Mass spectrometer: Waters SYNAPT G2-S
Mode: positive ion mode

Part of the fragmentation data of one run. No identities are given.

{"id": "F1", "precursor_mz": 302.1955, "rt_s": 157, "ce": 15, "data": [[105.0029, 31], [110.0954, 29], [114.0797, 44], [115.0560, 44], [115.9665, 30], [118.0659, 29], [120.0240, 34], [123.0807, 30], [130.0639, 63], [135.0786, 32], [137.0602, 83], [142.1233, 73], [144.1003, 155], [144.1038, 53], [145.1053, 60], [147.0931, 29], [147.1750, 50], [158.1046, 37], [162.0916, 32], [167.0539, 33], [176.9815, 47], [183.9511, 32], [185.0816, 36], [193.0884, 31], [200.0585, 31], [203.0617, 39], [213.0895, 42], [215.1289, 46], [217.0349, 29], [230.0552, 39], [243.1262, 49], [244.7688, 43], [250.0302, 45], [250.1624, 31], [267.1486, 47], [302.1966, 1000]]}

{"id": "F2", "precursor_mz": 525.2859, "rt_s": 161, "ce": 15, "data": [[460.1350, 6], [525.2855, 1000]]}

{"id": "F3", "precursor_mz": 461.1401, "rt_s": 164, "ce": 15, "data": [[107.0824, 355], [118.9724, 271], [130.1159, 331], [135.0694, 388], [138.0134, 300], [138.0176, 259], [151.0599, 479], [154.0527, 264], [158.0717, 322], [163.0032, 579], [165.0179, 341], [165.0939, 248], [175.0861, 281], [177.0773, 364], [187.0763, 264], [202.1330, 248], [229.1056, 273], [238.8249, 322], [239.1009, 281], [243.0014, 298], [244.0917, 438], [260.9875, 438], [270.1680, 1000], [281.0473, 413], [285.1098, 609], [285.2174, 950], [286.1098, 380], [287.0900, 562], [287.1211, 703], [288.1239, 515], [289.1110, 704], [297.1006, 331], [316.9156, 331], [320.9780, 347], [399.1681, 264], [422.1655, 256]]}

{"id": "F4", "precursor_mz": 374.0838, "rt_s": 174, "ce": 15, "data": [[109.1036, 111], [109.9788, 65], [114.9722, 62], [117.0713, 59], [124.1359, 88], [143.0521, 55], [148.0387, 54], [153.8047, 59], [158.0372, 101], [162.9301, 56], [167.1069, 55], [169.0620, 54], [174.9029, 69], [176.0733, 65], [196.1093, 106], [197.1205, 74], [198.0515, 1000], [201.0925, 51], [201.9953, 56], [215.8207, 88], [226.9801, 69], [233.7684, 77], [257.9922, 67], [259.0983, 64], [272.9829, 115], [274.1463, 57], [281.0276, 75], [305.8318, 74], [309.8274, 52], [313.0155, 67], [335.0801, 54], [346.7829, 51], [356.8594, 91], [362.9371, 67], [364.0875, 57], [374.0839, 111]]}

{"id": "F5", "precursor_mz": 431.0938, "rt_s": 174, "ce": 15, "data": [[107.0485, 84], [113.0237, 44], [122.0706, 43], [122.1046, 63], [131.0881, 38], [138.0679, 35], [139.0936, 44], [141.0210, 34], [142.0656, 48], [145.0701, 65], [160.9677, 42], [163.0795, 45], [168.0231, 50], [172.0003, 36], [177.0553, 36], [177.1273, 151], [178.1307, 50], [193.0673, 36], [199.0200, 46], [220.0365, 37], [239.0325, 39], [255.0614, 1000], [256.0655, 102], [256.0930, 48], [257.0655, 35], [258.0740, 40], [259.1122, 49], [268.1378, 33], [286.3162, 48], [314.0618, 38], [319.1106, 40], [336.9057, 40], [413.2084, 49], [416.1118, 34], [427.2704, 39], [431.0900, 55]]}

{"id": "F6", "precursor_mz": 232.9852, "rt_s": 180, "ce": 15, "data": [[103.0525, 246], [109.0678, 219], [118.0399, 181], [118.0684, 421], [118.9186, 377], [119.0617, 746], [119.0892, 193], [121.0622, 298], [122.0892, 172], [128.0609, 1000], [130.0651, 474], [130.0787, 184], [132.9055, 324], [133.8985, 324], [138.1106, 281], [141.0559, 263], [144.9692, 175], [145.0877, 219], [147.0794, 209], [149.0197, 316], [158.1004, 193], [159.1189, 298], [160.0515, 342], [161.0606, 184], [163.0097, 193], [164.0854, 184], [168.9245, 219], [173.0985, 368], [174.9665, 173], [175.0512, 404], [177.0571, 404], [191.0349, 175], [191.8576, 316], [193.0575, 219], [193.9484, 474], [208.1167, 228]]}

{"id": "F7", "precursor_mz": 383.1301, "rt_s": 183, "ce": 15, "data": [[108.0535, 48], [117.0328, 120], [124.0093, 58], [133.0999, 46], [134.0348, 77], [137.0260, 46], [137.0646, 49], [145.0278, 121], [149.0612, 90], [151.0072, 55], [153.0190, 1000], [154.0190, 58], [154.0563, 46], [163.9925, 51], [164.0792, 60], [173.1364, 53], [173.9790, 46], [177.0540, 577], [178.0544, 52], [181.0842, 59], [182.1032, 65], [183.1443, 67], [207.0998, 237], [209.1184, 52], [213.9574, 65], [218.9422, 53], [234.0237, 51], [254.8863, 46], [256.2881, 59], [284.1209, 52], [289.0035, 65], [296.1141, 48], [303.0837, 369], [304.0917, 46], [313.9728, 56], [383.1323, 62]]}

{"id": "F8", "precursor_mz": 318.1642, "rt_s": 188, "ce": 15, "data": [[105.0701, 355], [113.9804, 342], [115.0540, 510], [127.1144, 406], [138.0961, 395], [138.9495, 460], [139.0393, 421], [142.0685, 592], [143.0843, 1000], [145.0641, 460], [145.1015, 447], [150.0120, 394], [158.0927, 579], [161.1061, 540], [162.0400, 408], [173.0603, 421], [181.0311, 408], [190.0726, 395], [192.9603, 368], [193.0303, 460], [201.0211, 447], [214.0991, 592], [219.9793, 342], [230.1502, 790], [231.1118, 790], [237.0289, 368], [244.0397, 395], [247.9706, 447], [248.2884, 342], [252.0892, 342], [258.1265, 553], [258.1552, 540], [259.1397, 447], [263.0962, 355], [263.9847, 500], [301.1100, 368]]}

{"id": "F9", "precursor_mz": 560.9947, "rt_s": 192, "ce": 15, "data": [[124.0776, 788], [127.0887, 833], [136.0379, 437], [152.0309, 364], [157.0608, 424], [175.0835, 394], [180.0993, 1000], [186.9123, 424], [206.9938, 485], [226.0781, 379], [226.1160, 364], [227.0847, 439], [230.0714, 575], [239.0260, 773], [253.0826, 626], [259.1440, 394], [282.9525, 485], [297.1556, 379], [297.2172, 500], [315.0406, 773], [315.1099, 591], [328.1042, 591], [340.1485, 424], [341.0156, 455], [351.1391, 394], [358.0157, 394], [365.1094, 485], [365.1629, 651], [381.2147, 409], [385.1507, 803], [410.2610, 485], [417.6810, 788], [435.0914, 439], [455.8856, 500], [487.1174, 379], [505.0394, 409]]}

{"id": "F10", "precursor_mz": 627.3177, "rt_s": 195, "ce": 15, "data": [[112.0781, 51], [123.0445, 41], [144.0531, 23], [147.0427, 51], [151.0980, 24], [152.1074, 75], [153.1078, 24], [161.0606, 25], [171.0425, 27], [189.0542, 556], [190.0600, 163], [274.1437, 1000], [275.1461, 321], [276.1469, 33], [276.1570, 52], [276.1661, 20], [292.1325, 41], [370.1273, 22], [395.8504, 24], [407.1850, 22], [433.1260, 21], [450.1742, 364], [451.1783, 213], [451.1894, 46], [501.0479, 22], [569.3091, 59], [627.3207, 116]]}

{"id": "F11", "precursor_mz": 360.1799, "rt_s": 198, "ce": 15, "data": [[128.0626, 49], [129.0700, 23], [157.0650, 1000], [158.0687, 116], [199.0753, 77], [360.1798, 83]]}

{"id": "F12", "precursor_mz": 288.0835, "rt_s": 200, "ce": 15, "data": [[105.0711, 790], [115.0537, 950], [119.0869, 526], [121.9821, 915], [123.0538, 409], [129.0363, 584], [131.0512, 643], [132.9952, 974], [135.0138, 682], [135.0710, 506], [139.0039, 428], [144.9948, 720], [149.0041, 623], [149.0209, 448], [155.0866, 506], [159.0617, 701], [162.0429, 584], [169.0576, 720], [175.0094, 448], [181.0661, 857], [187.0069, 720], [193.9854, 682], [195.0980, 876], [207.0303, 857], [207.0725, 701], [208.9909, 662], [209.0320, 487], [209.8733, 428], [214.0734, 876], [215.0777, 545], [215.1236, 504], [227.0619, 448], [229.1017, 1000], [247.1105, 495], [247.1195, 487], [254.1252, 467]]}

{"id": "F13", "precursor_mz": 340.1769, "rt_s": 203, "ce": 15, "data": [[109.0317, 426], [120.0835, 718], [121.9753, 1000], [123.0425, 444], [130.0653, 741], [133.1016, 778], [146.9760, 537], [149.1113, 441], [152.0493, 741], [159.0331, 926], [159.0803, 536], [165.0563, 685], [171.0830, 963], [189.0759, 593], [193.0784, 426], [198.0204, 848], [198.0266, 743], [200.2472, 759], [206.0390, 481], [216.0338, 796], [224.9852, 426], [232.1660, 574], [236.1179, 481], [237.0627, 722], [238.1594, 704], [242.0538, 704], [248.8450, 629], [252.0477, 481], [261.1108, 703], [276.0049, 444], [277.0411, 500], [281.0300, 556], [282.0283, 426], [298.0659, 444], [324.2247, 463], [326.1164, 537]]}

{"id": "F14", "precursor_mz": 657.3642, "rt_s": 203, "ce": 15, "data": [[164.0696, 20], [169.0150, 20], [189.0209, 37], [193.2296, 29], [207.0559, 28], [221.1062, 22], [241.0533, 22], [242.0009, 31], [242.0179, 26], [250.0117, 20], [294.1448, 52], [296.0730, 19], [313.0400, 25], [327.7556, 20], [374.0239, 26], [382.9684, 20], [385.1543, 26], [399.9442, 29], [403.9921, 24], [435.4389, 26], [440.2177, 38], [453.2019, 20], [462.1835, 20], [465.1703, 20], [481.0197, 20], [481.0538, 24], [494.3580, 34], [538.9453, 33], [545.6086, 28], [549.8620, 20], [578.4481, 44], [593.6626, 26], [595.2539, 22], [600.1529, 20], [624.4240, 51], [657.3640, 1000]]}

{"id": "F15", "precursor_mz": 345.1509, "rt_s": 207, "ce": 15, "data": [[104.0510, 12], [117.0707, 10], [125.0300, 14], [126.0975, 10], [129.1043, 19], [139.1139, 9], [143.0727, 14], [143.0824, 9], [144.0502, 11], [147.9994, 15], [155.0833, 9], [157.0339, 9], [166.9346, 9], [171.0786, 17], [173.0975, 9], [174.9665, 10], [187.0438, 14], [192.0808, 12], [192.9137, 16], [192.9678, 16], [196.0870, 13], [200.0092, 13], [214.9661, 12], [229.0405, 19], [229.1421, 18], [229.1466, 45], [237.1467, 17], [241.0197, 14], [241.1355, 10], [248.8361, 23], [251.8923, 9], [255.8602, 9], [272.8164, 18], [290.1021, 14], [330.1064, 13], [345.1508, 1000]]}

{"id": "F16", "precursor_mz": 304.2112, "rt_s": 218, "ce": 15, "data": [[119.9230, 491], [120.0765, 390], [127.0577, 373], [135.0837, 356], [143.1355, 441], [144.0592, 576], [152.0828, 441], [158.0592, 424], [159.0472, 1000], [164.0163, 424], [167.9866, 424], [170.9996, 796], [171.0226, 387], [171.0809, 729], [172.8606, 390], [178.0209, 458], [180.0386, 491], [181.0563, 576], [181.1195, 373], [187.8202, 390], [192.0443, 661], [192.8710, 475], [201.0924, 508], [201.7735, 373], [202.1202, 373], [207.8804, 881], [216.2691, 864], [217.0426, 424], [222.1585, 407], [223.1006, 610], [239.0654, 475], [240.0990, 390], [250.1094, 593], [259.1510, 407], [274.0494, 848], [304.2110, 813]]}

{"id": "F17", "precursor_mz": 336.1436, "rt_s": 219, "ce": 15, "data": [[114.0945, 115], [120.0787, 168], [121.0771, 159], [125.0237, 1000], [130.0524, 80], [130.0661, 93], [135.0808, 133], [138.9731, 279], [139.9913, 111], [147.9978, 84], [175.0394, 323], [176.0411, 124], [177.0580, 89], [181.0635, 111], [181.9917, 89], [188.9075, 92], [189.1327, 146], [198.8332, 93], [199.0767, 120], [200.1184, 173], [204.1036, 80], [216.9796, 89], [218.0240, 106], [222.0673, 120], [225.0508, 142], [225.1015, 155], [232.1317, 115], [234.1003, 115], [237.0026, 164], [249.9658, 97], [251.0949, 84], [256.0432, 93], [272.9794, 142], [276.0305, 142], [281.7085, 89], [298.8395, 88]]}

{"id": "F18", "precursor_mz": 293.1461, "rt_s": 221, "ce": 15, "data": [[107.0506, 323], [115.0552, 338], [123.1197, 292], [129.0654, 292], [133.0668, 507], [134.0361, 415], [134.9897, 461], [136.9904, 477], [137.0437, 292], [137.0596, 846], [142.0640, 431], [147.0472, 554], [147.1152, 600], [149.0021, 584], [149.9093, 723], [151.0367, 831], [171.0999, 415], [173.0980, 400], [183.1156, 385], [184.0331, 400], [185.0525, 384], [188.1116, 338], [189.0007, 308], [189.0367, 569], [189.0507, 323], [192.0992, 323], [196.8566, 738], [197.0621, 385], [197.0966, 338], [200.0088, 523], [213.0035, 308], [232.0752, 508], [233.0471, 431], [233.1304, 508], [233.1518, 431], [248.1271, 1000]]}

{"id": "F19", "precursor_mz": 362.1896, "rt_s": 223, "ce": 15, "data": [[107.0845, 323], [113.9631, 302], [116.0608, 1000], [128.0629, 385], [131.0875, 662], [141.0180, 477], [141.0901, 354], [142.0213, 338], [153.0700, 323], [156.0134, 350], [158.0701, 477], [158.0772, 769], [171.0798, 938], [172.9888, 338], [178.0062, 477], [204.0226, 508], [204.0979, 369], [206.0157, 539], [213.8272, 461], [232.8182, 692], [235.0411, 398], [235.0611, 708], [239.1172, 846], [239.1802, 431], [247.9769, 554], [257.1844, 415], [258.9680, 308], [262.7645, 539], [265.9252, 508], [277.9527, 400], [280.9651, 431], [300.1520, 308], [302.1743, 646], [320.0732, 308], [344.1627, 431], [346.0670, 508]]}

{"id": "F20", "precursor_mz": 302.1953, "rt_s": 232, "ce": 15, "data": [[101.0367, 60], [107.0486, 153], [112.0184, 71], [116.0622, 150], [118.0656, 148], [124.8933, 97], [124.9739, 82], [126.9715, 84], [126.9886, 89], [129.0784, 84], [131.0499, 69], [131.0717, 138], [135.0465, 127], [137.0551, 71], [144.1019, 211], [146.0737, 64], [149.9369, 117], [157.0187, 64], [159.1004, 148], [163.0957, 102], [165.0204, 82], [176.0579, 89], [177.0801, 84], [177.9915, 99], [186.8989, 97], [188.0795, 102], [191.1095, 148], [209.8705, 64], [213.1062, 64], [217.1097, 61], [219.0356, 76], [219.1209, 66], [243.1104, 112], [264.0680, 61], [295.2424, 110], [302.1945, 1000]]}

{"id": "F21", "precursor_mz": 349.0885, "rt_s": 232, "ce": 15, "data": [[107.9867, 440], [115.0551, 380], [119.0603, 720], [126.9733, 440], [130.0660, 360], [130.0784, 580], [138.9696, 520], [147.0103, 940], [149.1106, 500], [150.9127, 420], [152.0655, 520], [158.0618, 460], [163.0091, 1000], [168.0785, 600], [170.0966, 880], [176.0681, 780], [176.0898, 500], [183.9993, 700], [187.0167, 400], [188.1032, 395], [188.9945, 560], [202.9163, 540], [213.1101, 440], [213.9037, 400], [227.1076, 780], [231.0001, 520], [234.1208, 380], [240.0067, 800], [247.1011, 860], [267.0264, 440], [269.0188, 660], [275.2220, 380], [282.9283, 440], [307.0333, 680], [307.0862, 580], [349.0898, 920]]}

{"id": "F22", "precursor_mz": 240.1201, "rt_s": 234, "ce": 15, "data": [[101.0070, 562], [112.9734, 772], [114.0148, 1000], [115.9508, 754], [120.9974, 333], [124.0067, 509], [126.9469, 348], [127.9808, 402], [128.0636, 386], [128.1013, 333], [130.9293, 351], [131.8340, 509], [134.0871, 597], [151.0537, 597], [158.0426, 386], [158.0728, 947], [160.9912, 860], [165.0225, 684], [169.9608, 509], [175.2092, 523], [179.0726, 474], [181.9113, 421], [183.0148, 474], [190.9102, 597], [197.0987, 346], [201.9159, 562], [209.0498, 509], [210.0915, 614], [212.0347, 719], [213.0578, 993], [218.0440, 386], [225.0866, 474], [227.0627, 438], [227.0880, 403], [229.7559, 807], [236.0830, 368]]}

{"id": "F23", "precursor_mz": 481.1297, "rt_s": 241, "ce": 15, "data": [[125.0602, 195], [175.0766, 222], [181.1046, 211], [185.0583, 184], [191.9847, 766], [192.9863, 190], [200.0729, 201], [209.9990, 180], [232.0107, 319], [232.0201, 351], [247.0931, 259], [249.9898, 275], [259.0429, 211], [260.0490, 433], [260.1978, 195], [263.0592, 438], [284.0081, 280], [293.0773, 264], [304.0410, 591], [304.3675, 174], [305.0466, 805], [305.1015, 290], [307.1096, 198], [307.1192, 451], [308.0964, 216], [308.1476, 181], [322.0516, 222], [373.1233, 409], [403.1340, 248], [417.0626, 190], [419.1319, 290], [465.1263, 318], [465.1416, 440], [466.1392, 206], [481.1230, 1000], [481.1338, 737]]}

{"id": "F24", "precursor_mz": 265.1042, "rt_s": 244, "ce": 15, "data": [[105.0701, 342], [116.0583, 517], [119.0493, 414], [128.0625, 638], [130.0482, 396], [132.9014, 521], [133.9126, 879], [135.0806, 414], [139.0315, 379], [139.0573, 338], [141.0229, 328], [146.0740, 328], [148.0020, 379], [148.9191, 517], [149.1286, 310], [149.9031, 396], [151.0088, 396], [151.9249, 811], [156.8894, 552], [166.1200, 379], [167.0825, 1000], [176.0613, 466], [181.1546, 483], [184.8840, 448], [187.0635, 293], [204.0661, 379], [204.1007, 396], [205.8318, 448], [211.0749, 414], [216.9417, 552], [221.0201, 672], [223.1079, 396], [227.0329, 328], [227.0676, 276], [232.0430, 448], [233.0243, 328]]}

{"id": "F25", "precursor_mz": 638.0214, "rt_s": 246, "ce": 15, "data": [[102.0571, 367], [117.0665, 323], [144.0751, 235], [145.0611, 948], [150.8381, 730], [158.0912, 443], [175.1200, 513], [183.1488, 247], [186.0862, 255], [198.1250, 283], [214.0834, 327], [227.0647, 451], [244.1445, 250], [259.1405, 351], [268.1264, 219], [285.1526, 807], [336.6947, 232], [352.9879, 232], [355.9424, 224], [368.6910, 292], [435.7227, 224], [486.2914, 287], [486.3027, 420], [507.2818, 280], [515.2772, 244], [524.2556, 224], [543.3206, 1000], [550.1024, 271], [554.7990, 371], [569.8529, 359], [584.6771, 287], [586.6195, 247], [600.3052, 224], [612.7646, 255], [613.8750, 228], [632.3467, 768]]}

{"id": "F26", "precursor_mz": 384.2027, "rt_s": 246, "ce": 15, "data": [[114.1054, 334], [125.1142, 588], [135.0786, 458], [135.0862, 477], [135.9028, 348], [145.1032, 495], [147.9976, 321], [150.1030, 375], [162.9442, 415], [166.0855, 321], [166.9979, 308], [168.0888, 308], [173.1326, 348], [181.0077, 736], [192.1429, 321], [194.0418, 321], [206.0816, 428], [210.1167, 308], [211.1257, 317], [229.0738, 521], [229.9510, 428], [241.2410, 388], [247.8356, 428], [257.1318, 348], [263.0070, 321], [263.0843, 401], [284.7885, 401], [299.0623, 388], [306.8721, 348], [315.1625, 334], [324.1099, 388], [329.6903, 562], [342.0804, 428], [344.0004, 348], [384.1995, 1000], [384.2065, 886]]}

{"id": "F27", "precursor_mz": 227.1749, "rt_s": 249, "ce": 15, "data": [[101.9406, 333], [105.0700, 408], [106.0753, 1000], [115.9627, 354], [121.0650, 373], [133.0775, 458], [136.1211, 479], [148.9204, 333], [149.9078, 396], [150.0119, 391], [151.0873, 560], [156.9055, 354], [157.1010, 333], [161.0906, 562], [167.9175, 312], [170.0736, 292], [171.0912, 583], [182.0902, 312], [188.0227, 396], [194.0730, 497], [215.0694, 479]]}

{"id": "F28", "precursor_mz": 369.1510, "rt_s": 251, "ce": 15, "data": [[106.0750, 245], [107.0853, 331], [109.9218, 318], [112.1387, 292], [129.1022, 265], [149.9970, 252], [151.0685, 225], [154.0304, 265], [154.0954, 225], [162.9984, 344], [169.9691, 278], [170.1035, 219], [171.9501, 212], [174.0591, 411], [175.0359, 212], [191.1035, 212], [193.1165, 232], [199.0210, 1000], [200.0244, 218], [202.7818, 225], [211.0623, 219], [217.0274, 447], [217.0345, 390], [240.0329, 258], [249.8859, 258], [251.8257, 278], [259.9746, 258], [260.9037, 252], [291.8573, 285], [297.8806, 470], [308.0823, 225], [323.0408, 219], [329.3384, 470], [340.1381, 232], [341.2507, 238], [349.3347, 271]]}

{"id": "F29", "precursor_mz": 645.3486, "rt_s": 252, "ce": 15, "data": [[105.9095, 244], [161.1315, 232], [230.1540, 314], [248.0990, 616], [256.7332, 372], [288.1578, 384], [301.0834, 372], [306.7789, 244], [314.1971, 360], [318.8123, 302], [325.1428, 419], [344.1789, 267], [355.1783, 349], [370.4072, 360], [384.8123, 314], [395.0005, 279], [419.0722, 267], [419.4529, 291], [435.6984, 302], [457.2603, 523], [477.7207, 291], [485.9168, 453], [488.2802, 267], [506.5337, 395], [512.3160, 256], [520.9634, 372], [537.1992, 232], [549.8555, 232], [561.6785, 639], [565.9506, 360], [568.2271, 500], [570.5573, 279], [583.2977, 407], [623.0603, 256], [631.8140, 477], [645.3488, 1000]]}

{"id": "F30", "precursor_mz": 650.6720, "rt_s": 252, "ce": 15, "data": [[159.1160, 283], [209.9185, 524], [231.0468, 317], [242.1104, 778], [258.0367, 667], [261.9678, 365], [279.9805, 333], [341.1002, 428], [361.1653, 286], [367.9670, 286], [379.0841, 397], [387.1839, 428], [417.0207, 317], [418.0799, 381], [439.1927, 651], [495.4178, 667], [500.7141, 349], [523.2455, 651], [523.7287, 317], [526.7758, 619], [531.0181, 508], [537.1143, 381], [541.2866, 302], [553.1754, 302], [576.1362, 413], [592.3851, 333], [594.6266, 286], [602.2764, 635], [609.1965, 492], [612.2142, 874], [613.2242, 317], [630.9230, 317], [630.9797, 1000], [640.6738, 730], [641.5470, 428], [650.6637, 603]]}

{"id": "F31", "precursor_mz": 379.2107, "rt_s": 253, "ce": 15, "data": [[110.0039, 587], [115.0574, 587], [120.0903, 698], [131.0515, 413], [135.0102, 365], [136.9722, 365], [145.1020, 381], [150.9126, 349], [155.0866, 508], [171.1160, 333], [174.9692, 413], [177.0204, 349], [177.0455, 413], [178.0753, 556], [183.1191, 413], [184.0874, 381], [194.1066, 730], [219.1205, 428], [221.1325, 873], [226.1833, 444], [234.1527, 778], [239.1443, 444], [240.0870, 428], [240.1448, 524], [246.9860, 540], [251.8678, 1000], [252.1723, 492], [253.1802, 349], [258.1140, 413], [264.1783, 460], [266.9940, 349], [267.1702, 349], [275.0655, 397], [281.0164, 413], [311.3710, 651], [379.2074, 667]]}

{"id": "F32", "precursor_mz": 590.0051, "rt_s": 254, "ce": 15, "data": [[114.0890, 332], [114.0946, 356], [159.1124, 781], [166.0843, 323], [166.1873, 271], [175.1176, 323], [200.2348, 286], [241.1241, 293], [258.0087, 474], [280.9285, 278], [282.0361, 323], [296.2565, 368], [309.7541, 316], [327.2061, 436], [327.2803, 293], [328.2040, 286], [338.1386, 331], [344.9499, 346], [347.9192, 286], [350.0298, 376], [351.2389, 286], [363.3427, 323], [369.3197, 361], [377.2039, 451], [414.0446, 308], [414.7757, 278], [452.1116, 474], [458.8191, 323], [464.7419, 376], [465.4027, 594], [467.9439, 293], [476.7969, 654], [508.9793, 519], [543.3214, 1000], [558.7015, 286], [573.5581, 421]]}

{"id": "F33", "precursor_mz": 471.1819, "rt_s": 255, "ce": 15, "data": [[116.9921, 143], [141.0384, 117], [157.0124, 260], [157.1072, 156], [170.1035, 152], [175.1109, 117], [180.0887, 152], [191.9718, 113], [207.0689, 243], [213.0916, 117], [231.0907, 148], [233.1550, 135], [234.9104, 222], [251.1231, 161], [252.8238, 213], [253.9671, 148], [259.0137, 169], [272.7921, 191], [277.1375, 862], [277.1453, 1000], [278.1459, 386], [279.1620, 139], [288.1124, 113], [295.1508, 404], [296.1898, 277], [296.1966, 128], [297.1609, 257], [297.1706, 403], [359.8578, 135], [363.0452, 156], [386.3341, 126], [396.9765, 169], [397.1793, 122], [439.9973, 135], [456.0768, 148], [471.1795, 152]]}

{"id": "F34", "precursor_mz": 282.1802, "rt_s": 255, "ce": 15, "data": [[105.0700, 182], [106.0639, 223], [109.9803, 846], [110.0739, 444], [112.9682, 385], [113.9761, 1000], [119.0870, 237], [120.9775, 223], [121.1034, 149], [123.9947, 142], [125.9860, 216], [126.9834, 419], [127.8621, 155], [127.9887, 244], [127.9929, 323], [128.0512, 176], [128.9880, 372], [133.9814, 338], [136.9904, 237], [141.9718, 338], [152.9898, 196], [153.0572, 169], [154.0079, 155], [155.9895, 241], [156.0761, 176], [156.9819, 622], [167.0828, 358], [168.9908, 189], [175.1248, 223], [177.0041, 182], [189.1299, 149], [201.0551, 277], [203.0122, 189], [215.8839, 209], [225.8497, 176], [227.0309, 189]]}

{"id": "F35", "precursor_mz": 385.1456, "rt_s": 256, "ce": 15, "data": [[125.0214, 400], [133.0719, 527], [133.9809, 400], [152.0588, 364], [169.0079, 545], [180.0798, 400], [181.0095, 473], [181.0841, 327], [181.1341, 418], [185.1000, 400], [191.1557, 382], [199.1014, 436], [209.0809, 509], [220.7898, 309], [227.0018, 345], [240.1024, 327], [259.1366, 418], [263.1283, 509], [265.1013, 473], [271.1470, 418], [273.0753, 400], [281.0164, 455], [286.7867, 436], [292.9559, 291], [296.1179, 327], [304.8006, 436], [331.1555, 455], [333.1231, 527], [336.6712, 1000], [338.7208, 418], [342.1143, 400], [345.0997, 473], [357.1198, 291], [367.2126, 382], [369.0169, 673], [373.1058, 400]]}

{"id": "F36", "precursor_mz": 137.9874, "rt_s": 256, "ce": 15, "data": [[116.9693, 1000]]}

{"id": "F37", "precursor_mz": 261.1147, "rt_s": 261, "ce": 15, "data": [[105.0018, 264], [105.0700, 283], [110.9739, 283], [121.0270, 434], [130.0498, 490], [131.0534, 283], [133.9106, 528], [134.9203, 283], [136.0774, 264], [143.0521, 453], [145.0408, 302], [149.1309, 1000], [151.9211, 302], [157.0646, 490], [159.0789, 302], [159.1186, 490], [162.0662, 396], [173.1328, 547], [174.9181, 755], [174.9404, 486], [175.1534, 283], [181.0028, 283], [181.0502, 547], [185.1357, 340], [187.0209, 283], [188.1303, 434], [203.1087, 490], [217.0833, 472], [219.0597, 358], [220.9875, 415], [231.0753, 283], [234.0624, 283], [258.9505, 321]]}

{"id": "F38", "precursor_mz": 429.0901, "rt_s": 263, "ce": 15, "data": [[110.9774, 102], [122.9768, 90], [126.9692, 47], [128.9667, 51], [129.0727, 85], [134.9207, 45], [157.0654, 244], [162.0378, 57], [177.1261, 71], [183.0089, 73], [199.0211, 53], [209.0253, 59], [210.0874, 42], [221.0232, 67], [233.1006, 84], [234.0002, 43], [237.0227, 48], [238.0189, 84], [253.0535, 1000], [254.0531, 88], [256.0556, 88], [271.0631, 130], [271.0710, 209], [304.9265, 56], [305.0905, 51], [306.0849, 56], [307.0700, 47], [310.9360, 43], [311.0724, 50], [313.0672, 65], [313.1059, 59], [321.0915, 43], [341.0679, 74], [347.8091, 43], [353.0707, 60], [368.1487, 59]]}

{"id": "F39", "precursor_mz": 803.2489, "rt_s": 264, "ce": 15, "data": [[199.0211, 27], [237.0884, 397], [238.0895, 54], [413.1193, 1000], [414.1243, 190], [415.1253, 59]]}

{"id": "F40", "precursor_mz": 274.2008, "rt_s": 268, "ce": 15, "data": [[105.0006, 261], [124.9899, 293], [128.0488, 304], [129.0767, 707], [130.0636, 217], [132.0560, 337], [132.9772, 250], [133.9139, 217], [137.0005, 283], [141.0708, 283], [143.0850, 370], [144.1040, 489], [145.0824, 324], [150.9168, 250], [157.0635, 598], [158.0674, 283], [161.0877, 283], [165.0732, 261], [167.0741, 283], [168.9285, 489], [171.9543, 315], [177.9188, 358], [181.0958, 250], [187.0766, 457], [188.0374, 587], [188.0990, 315], [191.0279, 272], [193.0573, 249], [195.1006, 250], [195.9070, 348], [197.0285, 250], [206.1043, 239], [210.1830, 478], [212.0666, 239], [215.1254, 1000], [237.0757, 228]]}
